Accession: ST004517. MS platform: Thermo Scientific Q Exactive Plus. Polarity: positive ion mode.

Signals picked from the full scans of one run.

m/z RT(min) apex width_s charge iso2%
443.297 14.18 9.7e5 4 - -
555.429 14.18 8.4e5 5 - -
628.498 14.18 7.6e5 3 - -
667.479 14.18 7.5e5 7 2 -
621.396 14.18 7.2e5 3 - -
492.362 14.18 6.0e5 7 - -
645.965 14.18 5.8e5 7 - -
427.357 14.18 5.1e5 5 - -
864.624 14.18 4.7e5 3 - -
626.410 14.19 3.6e6 3 1 -
686.504 14.19 3.4e6 3 1 -
438.342 14.19 2.7e6 5 1 -
139.988 14.19 1.3e6 34 - -
445.367 14.19 7.1e5 3 - -
658.473 14.19 6.0e5 6 1 -
487.322 14.19 4.7e5 5 - -
584.473 14.21 1.3e6 3 - -
820.597 14.21 1.2e6 5 1 -
470.350 14.21 1.0e6 6 - -
577.371 14.21 8.2e5 4 - -
690.440 14.21 7.9e5 4 - -
419.316 14.21 7.7e5 4 - -
510.399 14.22 3.6e6 4 1 -
570.420 14.22 2.1e6 5 1 -
816.566 14.22 8.5e5 5 1 -
456.295 14.22 5.9e5 3 - -
535.380 14.22 5.4e5 5 2 -
455.334 14.23 4.4e6 4 1 -
540.445 14.23 3.2e6 3 1 -
776.571 14.23 2.9e6 3 1 -
906.670 14.23 1.9e6 9 1 15
450.379 14.23 1.6e6 3 - -
464.830 14.23 1.4e6 9 2 -
646.415 14.23 8.8e5 3 - -
97.425 14.23 7.3e5 9 - -
513.367 14.23 5.4e5 5 2 -
453.839 14.24 2.1e6 9 2 -
602.388 14.24 1.5e6 3 - -
448.337 14.24 1.4e6 6 2 -
623.452 14.24 1.1e6 6 2 -
558.401 14.24 8.5e5 4 - -
645.466 14.24 7.8e5 8 - -
445.326 14.24 7.2e5 8 - -
122.096 14.24 5.9e5 98 - -
630.441 14.24 4.9e5 6 - -
604.412 14.24 4.5e5 3 - -
526.394 14.26 2.5e6 4 1 -
85.100 14.26 1.3e6 7 - -
269.247 14.26 1.1e6 3 - -
482.404 14.26 8.3e5 6 - -
702.500 14.26 6.3e5 5 - -
491.355 14.26 5.5e5 6 - -
89.058 14.26 4.7e5 9 - -
496.419 14.27 3.8e6 3 1 -
431.351 14.27 2.4e6 3 1 -
558.363 14.27 1.2e6 3 - -
693.475 14.27 9.9e5 3 - -
601.439 14.27 8.9e5 8 2 -
536.389 14.27 8.2e5 3 - -
117.095 14.27 6.3e5 3 - -
489.317 14.27 5.8e5 3 - -
423.362 14.28 1.9e6 3 - -
142.159 14.28 7.5e5 55 - -
174.128 14.28 6.6e5 127 - -
626.410 14.30 3.9e6 3 1 -
482.368 14.30 3.3e6 3 1 -
788.535 14.30 2.2e6 6 1 8
514.376 14.30 2.1e6 4 2 -
649.448 14.30 2.1e6 3 1 7
631.365 14.30 1.9e6 3 1 -
658.473 14.30 1.1e6 3 - -
85.102 14.30 9.1e5 6 - -
832.596 14.30 6.6e5 7 1 -
438.378 14.30 6.6e5 3 - -
605.422 14.31 2.3e6 4 1 -
515.355 14.31 1.6e6 6 1 -
614.446 14.32 2.2e6 3 - -
461.344 14.32 2.0e6 8 2 -
790.587 14.32 2.0e6 5 1 -
408.368 14.32 1.9e6 3 1 -
280.263 14.32 1.8e6 3 - -
452.831 14.32 7.2e5 7 2 -
904.655 14.32 5.6e5 6 1 -
586.415 14.32 4.3e5 8 - -
342.300 14.34 3.9e6 3 - -
492.363 14.34 3.2e6 4 2 -
364.282 14.34 1.3e6 3 - -
557.413 14.34 1.3e6 8 2 -
228.232 14.34 1.2e6 3 - -
539.415 14.34 1.2e6 3 - -
579.426 14.34 1.2e6 9 2 -
564.403 14.34 7.3e5 4 2 -
498.363 14.34 6.9e5 16 2 -
463.823 14.34 6.7e5 5 2 -
584.472 14.34 6.7e5 3 - -
471.329 14.35 4.2e6 3 1 -
438.342 14.35 2.4e6 4 1 -
495.388 14.35 1.7e6 3 - -
734.468 14.35 5.9e5 5 1 -
472.827 14.35 4.7e5 4 - -
570.420 14.36 3.2e6 4 1 -
746.561 14.36 2.9e6 6 1 -
341.266 14.36 2.7e6 4 1 -
496.420 14.36 1.1e6 4 - -
538.518 14.36 4.6e5 18 - -
364.342 14.36 4.5e5 3 - -
922.665 14.36 4.5e5 3 - -
451.362 14.38 3.3e6 4 1 -
613.299 14.38 1.4e6 4 1 -
690.440 14.38 8.4e5 2 1 -
470.311 14.38 7.8e5 2 - -
542.389 14.38 5.0e5 6 2 -
102.128 14.38 4.3e5 55 - -
427.302 14.39 3.9e6 3 1 -
876.624 14.39 1.7e6 8 1 -
535.399 14.39 1.4e6 9 2 -
878.638 14.39 1.1e6 4 1 -
450.815 14.39 8.1e5 4 2 -
128.143 14.39 7.3e5 84 - -
439.824 14.39 6.6e5 3 2 -
520.376 14.39 6.5e5 6 - -
450.378 14.39 6.2e5 3 - -
394.316 14.39 5.7e5 3 - -
438.816 14.39 4.6e5 8 2 -
702.535 14.40 4.2e6 6 1 12
356.316 14.40 4.0e6 3 - -
646.414 14.40 1.2e6 3 1 -
378.298 14.40 1.1e6 3 - -
129.987 14.40 6.1e5 13 - -
426.324 14.42 2.3e6 3 2 -
834.613 14.42 2.0e6 4 1 -
428.802 14.42 1.0e6 3 - -
417.811 14.42 6.5e5 3 2 -
114.091 14.43 2.4e6 26 - -
602.389 14.43 1.3e6 3 1 -
383.276 14.43 1.2e6 3 - -
487.323 14.43 7.0e5 3 - -
326.269 14.43 5.7e5 3 - -
790.587 14.44 3.8e6 4 1 14
383.363 14.44 9.0e5 3 - -
100.112 14.44 7.6e5 139 - -
447.329 14.44 5.6e5 4 2 -
513.387 14.46 1.0e6 10 2 -
443.298 14.46 6.6e5 4 - -
398.232 14.47 4.2e6 4 1 -
558.363 14.47 1.2e6 4 1 -
275.258 14.47 6.7e5 4 - -
297.240 14.47 6.5e5 3 - -
334.295 14.48 1.2e6 3 - -
751.517 14.48 5.4e5 5 1 -
394.316 14.50 2.3e6 3 1 -
452.358 14.50 7.5e5 6 1 -
590.309 14.50 7.2e5 6 - -
484.472 14.50 6.7e5 9 1 -
656.493 14.50 6.6e5 3 1 -
620.442 14.50 4.9e5 4 - -
564.403 14.50 4.7e5 6 - -
707.491 14.51 1.9e6 3 1 -
540.410 14.51 9.7e5 5 - -
718.512 14.51 4.7e5 9 - -
663.464 14.53 1.8e6 4 1 -
612.467 14.53 9.6e5 4 - -
514.337 14.53 9.6e5 3 1 -
470.350 14.53 7.8e5 4 2 -
519.292 14.53 5.7e5 3 - -
295.263 14.55 4.3e6 3 1 -
496.384 14.55 9.0e5 11 - -
846.577 14.55 8.3e5 6 1 18
368.316 14.55 8.3e5 3 1 -
263.237 14.55 5.6e5 3 - -
350.290 14.55 5.0e5 3 - -
700.519 14.56 1.0e6 4 1 -
448.337 14.56 9.7e5 4 2 -
628.462 14.56 6.9e5 4 1 -
520.376 14.56 4.8e5 6 2 -
619.438 14.57 2.6e6 4 1 -
568.441 14.57 1.8e6 3 - -
531.273 14.59 2.5e6 3 1 -
656.493 14.59 2.4e6 4 1 -
482.860 14.59 1.4e6 10 2 -
493.851 14.59 1.2e6 9 2 -
576.331 14.59 8.2e5 3 1 -
652.473 14.59 6.5e5 8 2 -
964.712 14.59 6.2e5 9 1 -
834.613 14.59 4.4e5 4 - -
584.436 14.60 1.3e6 3 1 -
553.430 14.60 1.0e6 3 1 -
452.357 14.60 8.8e5 3 - -
790.587 14.60 8.3e5 3 1 -
630.460 14.60 7.9e5 9 2 -
598.488 14.60 6.0e5 3 - -
499.370 14.60 4.4e5 6 - -
382.331 14.61 9.0e5 3 1 -
608.948 14.61 4.8e5 10 2 -
612.467 14.63 3.1e6 3 1 -
490.365 14.63 2.1e6 8 2 -
746.561 14.63 1.1e6 5 1 -
328.284 14.63 8.0e5 3 1 -
540.409 14.64 1.8e6 3 1 -
509.404 14.64 1.3e6 4 1 -
554.462 14.64 7.3e5 4 1 -
398.268 14.64 5.9e5 3 - -
492.843 14.64 5.3e5 7 2 -
702.535 14.65 2.7e6 4 1 9
256.263 14.65 2.2e6 3 1 -
608.446 14.65 8.8e5 9 1 -
672.488 14.65 5.1e5 3 - -
465.378 14.67 2.5e6 3 1 -
510.436 14.67 1.5e6 3 1 -
527.384 14.67 1.2e6 10 2 -
586.433 14.67 9.9e5 10 2 -
455.345 14.67 6.9e5 6 2 -
496.383 14.68 1.9e6 4 1 -
628.462 14.68 6.9e5 4 - -
521.384 14.68 6.5e5 4 2 -
421.352 14.69 2.8e6 4 1 3
476.350 14.69 2.4e6 7 2 -
466.410 14.69 1.3e6 4 1 -
934.666 14.69 1.2e6 7 1 16
564.420 14.69 1.0e6 8 2 -
529.370 14.69 7.5e5 3 - -
619.438 14.69 6.5e5 4 - -
311.258 14.71 2.7e6 4 1 -
575.412 14.71 1.2e6 3 1 -
584.436 14.71 1.1e6 4 - -
499.371 14.71 1.0e6 4 2 -
333.240 14.71 8.5e5 3 - -
467.837 14.71 5.8e5 7 2 -
469.350 14.71 5.8e5 3 - -
478.828 14.72 7.3e5 7 2 -
452.358 14.73 1.4e6 3 1 -
485.344 14.73 1.2e6 4 1 -
475.342 14.73 7.2e5 6 2 -
399.308 14.75 2.5e6 4 1 4
377.326 14.75 1.9e6 4 1 -
477.357 14.75 1.6e6 4 2 -
540.410 14.75 1.4e6 3 1 -
455.345 14.77 1.5e6 3 2 -
441.318 14.77 1.2e6 4 1 -
496.384 14.79 2.0e6 4 1 -
464.358 14.79 5.3e5 2 - -
904.620 14.79 4.6e5 6 1 14
282.279 14.80 2.4e6 4 1 -
542.407 14.80 5.6e5 9 1 -
848.630 14.80 4.7e5 4 1 14
452.358 14.81 1.6e6 3 1 -
392.337 14.81 9.9e5 3 1 -
804.604 14.82 6.5e5 3 1 14
333.300 14.87 1.8e6 3 1 -
760.577 14.87 1.4e6 3 1 10
350.326 14.87 1.3e6 4 1 -
355.282 14.87 6.6e5 4 1 -
316.285 14.88 2.2e6 3 1 -
716.551 14.90 2.1e6 3 1 11
520.394 14.92 3.6e6 9 2 -
522.872 14.92 6.6e5 8 2 -
672.525 14.93 4.1e6 3 1 9
511.881 14.93 5.4e5 9 2 -
519.387 14.95 1.3e6 9 - -
265.253 14.95 6.9e5 3 - -
336.290 14.96 1.8e6 3 1 -
633.454 14.96 9.5e5 3 1 -
519.888 14.99 7.4e5 9 - -
626.483 14.99 5.4e5 4 1 -
589.428 14.99 1.3e6 4 1 5
556.405 14.99 8.7e5 9 2 -
554.426 14.99 4.6e5 4 1 -
144.982 15.02 2.3e6 14 - -
504.363 15.02 1.2e6 6 2 -
582.457 15.02 9.0e5 4 1 -
507.849 15.02 8.8e5 5 2 -
615.455 15.02 5.4e5 9 2 -
637.468 15.02 4.8e5 8 2 -
496.858 15.02 4.8e5 7 2 -
129.987 15.02 4.5e5 12 - -
313.273 15.03 1.9e6 3 - -
545.401 15.03 1.9e6 4 1 6
330.300 15.03 1.8e6 3 1 -
335.255 15.03 1.2e6 3 - -
226.180 15.03 5.6e5 3 - -
593.441 15.03 5.0e5 11 - -
538.431 15.05 9.8e5 5 1 -
698.498 15.05 8.9e5 7 1 11
501.376 15.06 2.2e6 5 1 6
490.348 15.06 5.7e5 6 2 -
494.405 15.09 1.1e6 4 1 -
457.350 15.12 2.0e6 4 1 5
556.530 15.12 1.2e6 18 1 8
450.379 15.14 6.1e5 3 1 -
308.295 15.18 5.2e5 4 1 -
571.429 15.18 4.9e5 8 2 -
512.503 15.23 4.1e6 11 1 6
413.323 15.25 4.8e5 4 1 -
427.357 15.26 2.8e6 3 1 5
485.359 15.26 2.2e6 3 1 6
384.347 15.26 1.8e6 5 1 3
406.329 15.26 1.7e6 4 1 3
445.367 15.26 1.3e6 3 1 -
408.368 15.26 1.2e6 5 1 -
338.341 15.26 7.0e5 5 1 -
463.378 15.26 6.3e5 3 1 -
144.982 15.27 9.4e5 10 - -
334.310 15.29 2.6e6 3 1 3
730.566 15.29 5.5e5 4 1 11
549.415 15.29 2.8e6 4 2 -
534.392 15.29 2.1e6 4 2 -
548.407 15.29 1.0e6 4 2 -
533.384 15.29 8.3e5 4 2 -
519.368 15.30 5.5e5 3 2 -
686.540 15.33 7.3e5 4 1 -
642.514 15.35 1.2e6 4 1 8
598.488 15.39 1.3e6 4 1 7
554.462 15.42 1.4e6 5 1 6
144.982 15.45 6.1e5 12 - -
510.436 15.49 9.0e5 5 1 5
563.413 15.67 7.0e5 5 2 -
578.436 15.72 7.8e5 8 2 -
592.434 16.02 5.4e5 5 2 -
124.087 16.05 6.6e5 2 - -
607.458 16.20 4.8e5 10 2 -
144.982 17.12 5.7e5 25 - -
144.982 17.31 6.4e5 13 - -
144.982 17.41 5.2e5 3 - -
144.982 17.43 5.2e5 2 - -
144.982 17.46 6.3e5 2 - -
144.982 17.54 6.2e5 4 - -
144.982 17.56 7.1e5 2 - -
144.982 17.63 7.6e5 3 - -
144.982 17.66 8.5e5 7 - -
144.982 17.77 7.7e5 2 - -
146.980 17.81 4.6e5 8 - -
146.980 17.93 4.8e5 2 - -
142.159 17.95 4.3e5 48 - -
144.982 17.96 1.8e6 5 - -
144.982 18.00 3.1e6 2 - -
146.980 18.00 1.4e6 4 - -
123.080 18.00 1.1e6 4 1 -
122.096 18.01 3.1e6 6 - -
128.107 18.01 1.1e6 6 1 -
243.942 18.03 5.1e5 3 - -
80.948 18.04 1.1e6 2 - -
540.534 18.04 6.8e5 7 1 8
102.128 18.05 3.6e6 3 - -
142.159 18.05 3.4e6 6 - -
128.143 18.05 3.4e6 6 1 -
265.962 18.05 3.1e6 2 - -
129.987 18.05 2.3e6 5 - -
90.091 18.05 1.4e6 3 - -
194.117 18.05 1.3e6 2 - -
104.071 18.05 7.5e5 4 - -
104.107 18.05 5.8e5 2 - -
87.044 18.05 5.7e5 4 - -
146.980 18.07 3.0e6 5 1 -
224.128 18.07 2.7e6 2 1 -
274.274 18.07 1.7e6 3 - -
86.060 18.07 1.6e6 5 - -
140.068 18.07 1.3e6 2 - -
306.894 18.07 9.0e5 2 - -
238.907 18.07 8.2e5 2 - -
108.081 18.07 5.4e5 6 - -
139.050 18.07 5.2e5 3 - -
138.091 18.07 4.9e5 3 - -
103.955 18.07 4.6e5 5 - -
98.013 18.08 3.6e6 7 - -
181.988 18.08 1.6e6 3 - -
140.995 18.08 8.8e5 5 - -
140.961 18.08 6.5e5 4 - -
226.012 18.08 5.5e5 4 - -
304.894 18.08 4.6e5 3 - -
209.946 18.08 4.5e5 2 - -
188.978 18.08 4.4e5 3 - -
141.958 18.09 3.9e6 6 - -
100.510 18.09 3.6e6 4 - -
163.990 18.09 3.6e6 4 - -
90.507 18.09 3.4e6 4 - -
92.037 18.09 3.0e6 5 1 29
207.017 18.09 2.8e6 4 1 44
205.017 18.09 2.6e6 4 - -
109.022 18.09 2.4e6 2 1 -
115.964 18.09 2.4e6 3 - -
120.025 18.09 2.4e6 5 - -
223.988 18.09 2.4e6 10 - -
165.991 18.09 2.1e6 5 - -
113.017 18.09 1.9e6 5 - -
97.514 18.09 1.8e6 8 - -
138.995 18.09 1.8e6 5 - -
97.969 18.09 1.7e6 5 - -
112.967 18.09 1.4e6 7 - -
131.533 18.09 1.3e6 5 - -
91.504 18.09 1.2e6 4 - -
98.961 18.09 1.1e6 5 - -
121.023 18.09 1.1e6 5 - -
102.034 18.09 1.1e6 4 - -
153.993 18.09 1.1e6 5 - -
90.526 18.09 1.0e6 5 - -
112.519 18.09 1.0e6 5 - -
89.008 18.09 9.8e5 4 - -
111.519 18.09 7.1e5 5 - -
143.959 18.09 7.1e5 5 - -
181.014 18.09 6.5e5 5 - -
